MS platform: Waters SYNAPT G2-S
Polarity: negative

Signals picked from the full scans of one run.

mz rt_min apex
290.085 0.84 1.7e3
271.054 0.84 1.1e3
111.045 0.84 7.8e2
251.075 0.84 7.0e2
200.054 0.84 6.0e2
435.080 0.84 5.1e2
503.152 0.84 4.8e2
137.023 0.84 3.5e2
347.036 0.85 2.7e3
156.029 0.85 2.1e3
190.071 0.85 1.7e3
195.049 0.85 1.7e3
377.081 0.85 8.9e2
110.024 0.85 4.8e2
173.044 0.85 2.9e2
245.075 0.87 4.3e3
210.043 0.87 2.9e3
145.025 0.87 2.0e3
173.056 0.87 2.0e3
174.040 0.87 1.5e3
256.092 0.87 1.4e3
690.197 0.87 1.3e3
224.021 0.87 1.1e3
359.042 0.87 1.1e3
337.069 0.87 3.5e2
266.031 0.87 2.8e2
204.050 0.89 4.3e3
389.103 0.89 2.4e3
327.068 0.89 2.3e3
329.084 0.89 1.8e3
141.019 0.89 1.6e3
131.034 0.89 1.5e3
130.050 0.89 1.4e3
367.030 0.89 1.3e3
476.098 0.89 1.3e3
182.995 0.89 8.7e2
300.069 0.89 8.6e2
216.049 0.89 7.8e2
220.027 0.89 6.7e2
217.080 0.89 3.8e2
198.039 0.89 3.5e2
124.039 0.91 3.2e3
247.001 0.91 3.0e3
113.024 0.91 2.4e3
160.060 0.91 2.3e3
133.050 0.91 1.9e3
477.117 0.91 1.8e3
145.014 0.91 1.6e3
218.011 0.91 1.2e3
317.047 0.91 7.0e2
279.016 0.91 6.7e2
114.056 0.91 4.7e2
234.989 0.91 4.6e2
286.054 0.91 3.1e2
187.023 0.92 2.3e3
170.045 0.92 2.2e3
244.973 0.92 1.6e3
165.018 0.92 1.2e3
268.047 0.92 1.2e3
551.152 0.92 6.3e2
192.981 0.92 3.0e2
358.022 0.95 4.5e3
347.022 0.95 2.5e3
369.003 0.95 2.2e3
281.025 0.95 1.8e3
325.014 0.95 8.4e2
252.016 0.95 7.9e2
297.000 0.95 4.0e2
634.061 0.95 2.2e2
387.012 0.97 2.7e3
338.046 0.97 1.4e3
402.986 0.97 1.4e3
245.010 0.99 3.9e3
405.022 0.99 3.5e3
219.990 0.99 2.0e3
173.092 0.99 1.5e3
343.026 0.99 1.2e3
216.097 0.99 1.1e3
477.081 0.99 9.2e2
306.917 0.99 5.0e2
417.031 0.99 4.9e2
373.033 0.99 4.7e2
400.002 0.99 4.5e2
350.106 0.99 3.3e2
418.104 1.00 2.3e3
419.112 1.00 2.1e3
184.984 1.00 6.0e2
322.890 1.00 4.9e2
240.049 1.00 4.6e2
369.062 1.00 3.1e2
138.970 1.00 2.4e2
144.066 1.02 3.8e3
243.060 1.02 3.2e3
622.162 1.02 3.0e3
102.055 1.02 2.5e3
151.039 1.02 2.2e3
299.132 1.02 1.2e3
383.114 1.02 9.4e2
146.045 1.02 7.7e2
100.076 1.02 7.0e2
126.055 1.02 6.5e2
524.104 1.04 4.1e3
470.087 1.04 2.9e3
173.080 1.04 2.8e3
100.040 1.04 2.6e3
455.080 1.04 2.3e3
187.071 1.04 1.9e3
186.039 1.04 1.5e3
259.043 1.04 1.4e3
177.039 1.04 1.3e3
324.071 1.04 1.0e3
293.030 1.04 9.5e2
497.094 1.04 5.4e2
291.065 1.04 3.7e2
499.064 1.04 3.2e2
116.034 1.04 3.1e2
236.969 1.05 2.1e3
124.006 1.05 1.1e3
321.077 1.05 8.0e2
202.070 1.05 7.6e2
163.038 1.05 7.2e2
322.050 1.05 4.5e2
221.064 1.05 4.4e2
683.108 1.05 2.8e2
201.086 1.07 2.2e3
236.077 1.07 2.2e3
192.051 1.07 2.0e3
231.096 1.07 1.6e3
279.069 1.07 1.5e3
382.132 1.07 1.2e3
141.018 1.07 1.1e3
238.037 1.07 9.3e2
404.023 1.07 9.2e2
295.056 1.07 5.4e2
150.969 1.07 3.2e2
282.003 1.09 3.7e3
351.116 1.09 2.8e3
160.060 1.09 2.8e3
230.065 1.09 1.4e3
303.080 1.09 1.1e3
168.980 1.09 1.1e3
131.034 1.09 1.0e3
296.113 1.09 6.3e2
232.026 1.09 6.1e2
398.064 1.09 5.0e2
181.016 1.09 3.3e2
203.054 1.09 3.2e2
287.004 1.09 2.9e2
319.063 1.11 2.8e3
257.076 1.11 2.3e3
396.048 1.11 1.3e3
193.033 1.11 1.1e3
207.012 1.11 9.9e2
327.126 1.11 6.5e2
325.050 1.11 6.3e2
504.163 1.11 5.8e2
103.039 1.11 4.4e2
221.005 1.11 3.3e2
217.975 1.13 2.0e3
173.985 1.13 1.8e3
295.100 1.13 1.3e3
257.025 1.13 1.2e3
225.050 1.13 1.2e3
150.041 1.13 1.0e3
128.071 1.13 9.5e2
286.102 1.13 8.9e2
305.049 1.13 8.1e2
135.029 1.13 7.9e2
203.102 1.13 7.3e2
314.095 1.13 6.4e2
515.116 1.13 5.7e2
181.060 1.13 4.5e2
282.060 1.13 3.6e2
120.012 1.13 3.2e2
309.020 1.13 2.9e2
100.040 1.15 2.6e3
357.081 1.15 2.2e3
300.069 1.15 1.9e3
286.001 1.15 1.7e3
272.038 1.15 1.5e3
424.044 1.15 1.2e3
186.039 1.15 9.2e2
199.023 1.15 8.1e2
150.031 1.15 7.4e2
280.083 1.15 7.1e2
188.985 1.15 6.4e2
206.046 1.15 6.0e2
262.036 1.15 5.5e2
160.040 1.15 4.7e2
183.065 1.15 4.0e2
353.043 1.15 3.7e2
302.085 1.17 3.9e3
130.050 1.17 3.1e3
206.996 1.17 2.9e3
265.090 1.17 1.8e3
134.047 1.17 1.4e3
217.034 1.17 1.3e3
663.120 1.17 8.5e2
155.034 1.17 8.4e2
602.235 1.17 8.3e2
